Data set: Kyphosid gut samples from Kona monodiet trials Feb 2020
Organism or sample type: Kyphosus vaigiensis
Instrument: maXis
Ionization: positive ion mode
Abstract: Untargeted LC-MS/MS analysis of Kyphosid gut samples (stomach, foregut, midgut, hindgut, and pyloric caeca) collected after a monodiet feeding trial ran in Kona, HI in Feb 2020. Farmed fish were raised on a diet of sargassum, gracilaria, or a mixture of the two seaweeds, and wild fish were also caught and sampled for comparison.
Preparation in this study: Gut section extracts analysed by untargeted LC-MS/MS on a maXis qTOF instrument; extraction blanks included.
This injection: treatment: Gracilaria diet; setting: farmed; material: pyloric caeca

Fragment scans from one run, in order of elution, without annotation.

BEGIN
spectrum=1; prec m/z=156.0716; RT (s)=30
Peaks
{111.0503, 9%}
{110.0630, 100%}
{95.0504, 4%}
{93.0359, 33%}
{83.0510, 40%}
{82.0424, 15%}
{81.0350, 12%}
END

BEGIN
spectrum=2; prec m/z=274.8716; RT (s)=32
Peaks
{184.0070, 10%}
{175.9960, 6%}
{165.9972, 7%}
{149.9942, 5%}
{148.9967, 5%}
{148.0546, 12%}
{147.9987, 100%}
{130.0775, 5%}
{130.0419, 23%}
{122.9183, 9%}
{102.0480, 5%}
{84.0372, 10%}
END

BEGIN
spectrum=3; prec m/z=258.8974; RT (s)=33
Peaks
{240.0973, 1%}
{199.0287, 1%}
{185.0729, 4%}
{184.0695, 61%}
{167.0639, 1%}
{166.0569, 8%}
{143.0039, 2%}
{134.0388, 3%}
{126.9997, 1%}
{125.9977, 3%}
{124.9930, 100%}
{105.1023, 5%}
{104.0990, 60%}
{98.9758, 17%}
{88.0299, 3%}
{87.0897, 3%}
{86.0873, 23%}
END

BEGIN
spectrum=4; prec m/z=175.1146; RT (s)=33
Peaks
{175.1149, 28%}
{159.0697, 4%}
{158.0867, 13%}
{131.0977, 5%}
{130.0910, 100%}
{118.0788, 8%}
{116.0630, 46%}
{115.0794, 7%}
{114.0485, 4%}
{113.0635, 11%}
{112.0780, 15%}
{98.0520, 11%}
{84.0705, 6%}
END

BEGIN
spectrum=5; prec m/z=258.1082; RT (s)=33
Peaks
{258.1087, 5%}
{185.0734, 2%}
{184.0693, 62%}
{166.0578, 11%}
{143.0046, 3%}
{134.0381, 3%}
{132.0698, 2%}
{125.9964, 2%}
{124.9931, 100%}
{105.1022, 4%}
{104.0989, 71%}
{98.9758, 17%}
{88.0296, 1%}
{87.0907, 1%}
{86.0869, 25%}
END

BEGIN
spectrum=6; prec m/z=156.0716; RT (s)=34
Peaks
{156.0703, 3%}
{111.0675, 4%}
{110.0637, 100%}
{95.0518, 6%}
{94.0378, 3%}
{93.0358, 37%}
{83.0507, 54%}
{82.0420, 17%}
{81.0350, 16%}
END

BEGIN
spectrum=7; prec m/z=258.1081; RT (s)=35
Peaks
{258.1083, 4%}
{240.0507, 1%}
{222.0397, 1%}
{204.0284, 3%}
{185.0723, 4%}
{184.0692, 60%}
{180.0289, 2%}
{166.0579, 13%}
{152.0313, 1%}
{143.0047, 2%}
{142.0784, 2%}
{138.0161, 2%}
{137.0387, 2%}
{134.0375, 3%}
{134.0206, 2%}
{132.0702, 5%}
{130.0788, 2%}
{128.0632, 1%}
{126.0592, 3%}
{125.9978, 3%}
{124.9929, 100%}
{105.1020, 4%}
{104.0989, 66%}
{98.9755, 16%}
{90.0459, 2%}
{88.0297, 1%}
{87.0910, 2%}
{86.0871, 28%}
END

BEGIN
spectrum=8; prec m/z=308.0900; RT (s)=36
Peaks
{245.0564, 11%}
{233.0558, 16%}
{231.0411, 15%}
{215.0455, 7%}
{187.0496, 16%}
{185.0344, 9%}
{179.0439, 34%}
{177.0288, 10%}
{170.0222, 19%}
{165.0498, 11%}
{163.0203, 8%}
{162.0169, 94%}
{144.0053, 45%}
{143.0305, 6%}
{142.0261, 85%}
{141.0426, 5%}
{136.0685, 17%}
{131.0408, 10%}
{130.0433, 72%}
{123.0367, 7%}
{121.0207, 9%}
{116.0091, 84%}
{114.0300, 6%}
{112.0425, 20%}
{86.9804, 13%}
{85.0377, 5%}
{84.0349, 100%}
{76.0113, 80%}
END

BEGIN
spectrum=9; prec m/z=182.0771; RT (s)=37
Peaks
{174.9792, 3%}
{165.0498, 2%}
{156.9711, 3%}
{148.9528, 2%}
{147.0386, 7%}
{138.9583, 2%}
{137.0735, 5%}
{136.0694, 55%}
{124.9921, 1%}
{124.0402, 3%}
{123.0370, 39%}
{120.0462, 5%}
{119.0420, 55%}
{118.0582, 6%}
{117.0482, 1%}
{109.0568, 5%}
{108.0736, 1%}
{107.0414, 19%}
{105.0368, 2%}
{103.0453, 2%}
{96.0425, 3%}
{95.0406, 40%}
{93.0477, 1%}
{92.0488, 6%}
{91.0452, 100%}
{77.0283, 4%}
END

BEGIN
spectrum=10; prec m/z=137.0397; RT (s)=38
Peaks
{137.0394, 100%}
{131.0114, 1%}
{120.0285, 5%}
{120.0121, 6%}
{119.0278, 67%}
{118.9141, 3%}
{117.0490, 1%}
{111.0301, 4%}
{110.0272, 57%}
{107.0406, 6%}
{94.0313, 18%}
{93.0460, 1%}
{92.9995, 4%}
{92.0158, 10%}
{91.0450, 12%}
{83.0152, 4%}
{82.0308, 11%}
END

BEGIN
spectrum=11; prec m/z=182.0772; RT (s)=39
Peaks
{174.9807, 4%}
{165.0499, 3%}
{156.9689, 8%}
{147.0385, 6%}
{138.9583, 4%}
{137.0729, 4%}
{136.0695, 62%}
{124.0405, 3%}
{123.0371, 45%}
{120.9476, 2%}
{120.0466, 6%}
{119.0417, 58%}
{118.0574, 7%}
{117.0513, 2%}
{113.9559, 1%}
{109.0573, 3%}
{108.0747, 2%}
{107.0414, 25%}
{105.0352, 4%}
{103.0464, 5%}
{97.9586, 1%}
{96.0446, 2%}
{95.0402, 44%}
{92.0486, 7%}
{91.0453, 100%}
{84.0704, 1%}
{84.0355, 2%}
{77.0282, 5%}
END

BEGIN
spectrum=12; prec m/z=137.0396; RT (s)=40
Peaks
{137.0397, 100%}
{120.0304, 6%}
{120.0139, 5%}
{119.0282, 74%}
{118.9127, 3%}
{110.0272, 60%}
{107.0419, 6%}
{94.0314, 6%}
{92.0148, 15%}
{91.0453, 10%}
{84.0349, 3%}
{82.0299, 11%}
END

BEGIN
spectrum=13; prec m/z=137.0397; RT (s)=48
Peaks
{137.0395, 100%}
{120.0306, 5%}
{120.0124, 5%}
{119.0281, 77%}
{112.0418, 1%}
{111.0296, 3%}
{110.0271, 61%}
{95.0338, 1%}
{94.0311, 17%}
{92.9996, 2%}
{92.0154, 12%}
{91.0462, 1%}
{83.0142, 1%}
{82.0303, 12%}
END

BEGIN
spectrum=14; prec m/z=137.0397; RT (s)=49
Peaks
{137.0398, 100%}
{128.0396, 1%}
{120.0313, 5%}
{120.0120, 6%}
{119.0282, 82%}
{111.0303, 4%}
{110.0274, 73%}
{107.0414, 5%}
{95.0331, 1%}
{94.0314, 18%}
{93.0171, 1%}
{93.0003, 2%}
{92.0155, 13%}
{91.0451, 10%}
{83.0331, 1%}
{83.0146, 1%}
{82.0303, 14%}
END

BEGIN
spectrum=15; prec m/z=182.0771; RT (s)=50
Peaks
{165.0495, 2%}
{147.0385, 7%}
{137.0725, 6%}
{136.0694, 53%}
{135.0619, 1%}
{124.0403, 3%}
{123.0371, 42%}
{121.0562, 2%}
{120.0453, 4%}
{119.0419, 57%}
{118.0577, 7%}
{117.0503, 2%}
{109.0572, 3%}
{108.0725, 1%}
{108.0441, 1%}
{107.0412, 18%}
{105.0365, 1%}
{103.0460, 3%}
{96.0438, 2%}
{95.0404, 38%}
{94.0325, 1%}
{92.0488, 7%}
{91.0453, 100%}
{77.0284, 3%}
END

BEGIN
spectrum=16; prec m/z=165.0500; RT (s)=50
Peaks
{153.0341, 3%}
{149.0406, 9%}
{147.0376, 4%}
{135.0256, 3%}
{124.0409, 5%}
{123.0830, 3%}
{123.0369, 32%}
{120.0471, 6%}
{119.0425, 28%}
{110.0255, 3%}
{105.0369, 8%}
{103.0435, 3%}
{96.0430, 5%}
{95.0405, 100%}
{94.0337, 3%}
{92.0485, 3%}
{91.0447, 31%}
{84.0696, 4%}
{77.0286, 22%}
END

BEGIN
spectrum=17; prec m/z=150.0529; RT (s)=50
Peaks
{136.0079, 46%}
{135.0248, 4%}
{110.0272, 100%}
{108.0105, 6%}
{92.9992, 2%}
{86.9831, 3%}
{83.0139, 2%}
{82.0297, 8%}
{80.9982, 13%}
END

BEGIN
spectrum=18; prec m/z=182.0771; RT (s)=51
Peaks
{165.0504, 2%}
{147.0383, 5%}
{137.0732, 4%}
{136.0697, 49%}
{124.0409, 3%}
{123.0371, 38%}
{121.0570, 1%}
{120.0459, 4%}
{119.0420, 54%}
{118.0581, 6%}
{117.0496, 2%}
{109.0572, 3%}
{108.0456, 1%}
{107.0413, 17%}
{105.0368, 2%}
{103.0459, 3%}
{96.0436, 2%}
{95.0404, 40%}
{94.0326, 1%}
{92.0487, 6%}
{91.0453, 100%}
{77.0284, 4%}
END

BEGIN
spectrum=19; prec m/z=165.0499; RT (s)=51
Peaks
{149.0412, 9%}
{147.0381, 3%}
{135.0239, 3%}
{124.0403, 5%}
{123.0370, 38%}
{120.0486, 7%}
{119.0427, 39%}
{110.0273, 2%}
{109.0580, 3%}
{107.0414, 4%}
{105.0364, 6%}
{103.0458, 7%}
{102.0383, 3%}
{96.0441, 3%}
{95.0409, 100%}
{94.0319, 8%}
{92.0484, 4%}
{91.0451, 57%}
{84.9484, 2%}
{84.0713, 2%}
{81.0233, 2%}
{78.0335, 2%}
{77.0287, 21%}
END

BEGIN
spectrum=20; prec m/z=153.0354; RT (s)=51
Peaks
{153.0354, 12%}
{137.0103, 2%}
{136.0082, 46%}
{135.0240, 6%}
{128.0376, 2%}
{111.0293, 5%}
{110.0272, 100%}
{108.0122, 5%}
{92.9993, 3%}
{83.0136, 3%}
{82.0298, 7%}
{80.9985, 8%}
END

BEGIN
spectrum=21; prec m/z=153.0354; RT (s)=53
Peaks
{153.0344, 24%}
{136.0073, 22%}
{135.0242, 38%}
{110.0270, 100%}
{108.0122, 4%}
{82.0300, 7%}
{80.9987, 8%}
END

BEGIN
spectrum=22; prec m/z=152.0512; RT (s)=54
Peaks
{152.0505, 25%}
{136.0267, 8%}
{136.0083, 16%}
{135.0241, 100%}
{128.0378, 4%}
{110.0274, 44%}
{107.0294, 6%}
{82.0297, 7%}
END

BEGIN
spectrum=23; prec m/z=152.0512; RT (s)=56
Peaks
{152.0511, 21%}
{136.0271, 14%}
{135.0239, 100%}
{128.0381, 5%}
{110.0271, 32%}
{109.0417, 4%}
{107.0265, 11%}
{91.0471, 4%}
{82.0314, 4%}
{80.0163, 3%}
END

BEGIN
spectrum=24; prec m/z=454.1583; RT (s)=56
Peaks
{280.9828, 5%}
{225.0858, 10%}
{152.0516, 8%}
{137.0409, 5%}
{136.9270, 5%}
{133.0994, 8%}
{132.0946, 100%}
{128.0447, 4%}
{127.0440, 80%}
{99.0343, 5%}
{98.9769, 17%}
{86.0867, 71%}
{81.0232, 5%}
END

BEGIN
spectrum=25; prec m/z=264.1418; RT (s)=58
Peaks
{246.1307, 7%}
{228.1190, 21%}
{218.1340, 6%}
{201.1275, 19%}
{200.1237, 100%}
{182.1145, 36%}
{164.1027, 6%}
{152.0510, 11%}
{136.0557, 65%}
{132.0972, 12%}
{131.0504, 30%}
{128.0987, 5%}
{98.0897, 5%}
{87.0227, 9%}
{86.0868, 22%}
{85.0201, 10%}
{84.0708, 6%}
{84.0366, 6%}
END

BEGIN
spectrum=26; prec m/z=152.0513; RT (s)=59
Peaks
{152.0506, 23%}
{136.0258, 6%}
{135.0239, 100%}
{134.0391, 5%}
{128.0390, 5%}
{111.0283, 3%}
{110.0272, 26%}
{109.0415, 2%}
{108.0726, 5%}
{107.0276, 9%}
{93.0472, 4%}
{92.9986, 5%}
{92.0525, 1%}
{91.0444, 3%}
{82.0298, 2%}
{80.0152, 3%}
END

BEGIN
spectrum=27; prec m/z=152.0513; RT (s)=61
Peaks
{152.0508, 22%}
{136.0257, 7%}
{135.0238, 100%}
{134.0402, 3%}
{128.0382, 4%}
{111.0294, 2%}
{110.0274, 33%}
{109.0439, 2%}
{108.0720, 4%}
{107.0278, 6%}
{93.0503, 2%}
{92.9997, 3%}
{91.0456, 5%}
{82.0299, 2%}
{81.0631, 2%}
{80.0390, 1%}
{80.0139, 5%}
{79.0445, 1%}
END

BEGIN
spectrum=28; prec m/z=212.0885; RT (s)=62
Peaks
{194.0768, 5%}
{166.0811, 14%}
{149.0720, 4%}
{148.0697, 100%}
{138.0838, 8%}
{130.0568, 3%}
{122.0906, 6%}
{121.0783, 5%}
{120.0740, 37%}
{118.0589, 4%}
{106.0564, 4%}
{103.0473, 11%}
{94.0553, 7%}
{93.0615, 11%}
{92.0440, 4%}
{91.0445, 7%}
{84.9533, 3%}
{84.0704, 5%}
{79.0435, 6%}
END

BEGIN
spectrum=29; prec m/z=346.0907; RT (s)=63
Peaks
{176.9890, 3%}
{173.1225, 3%}
{153.0499, 3%}
{152.0515, 21%}
{147.0737, 2%}
{137.0543, 7%}
{136.0555, 100%}
{135.0243, 7%}
{130.0426, 2%}
{129.0953, 2%}
{119.0290, 3%}
{112.9919, 17%}
{84.0697, 3%}
{84.0346, 3%}
{81.0242, 2%}
END

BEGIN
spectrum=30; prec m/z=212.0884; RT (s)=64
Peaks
{194.0771, 8%}
{166.0826, 6%}
{149.0716, 9%}
{148.0697, 100%}
{138.0858, 6%}
{122.0879, 7%}
{122.0520, 3%}
{121.0806, 5%}
{120.0735, 42%}
{118.0590, 2%}
{110.0526, 3%}
{106.0567, 5%}
{105.0612, 2%}
{105.0366, 3%}
{103.0442, 4%}
{94.0562, 3%}
{93.0608, 15%}
{92.0407, 3%}
{91.0448, 11%}
{82.0559, 2%}
END
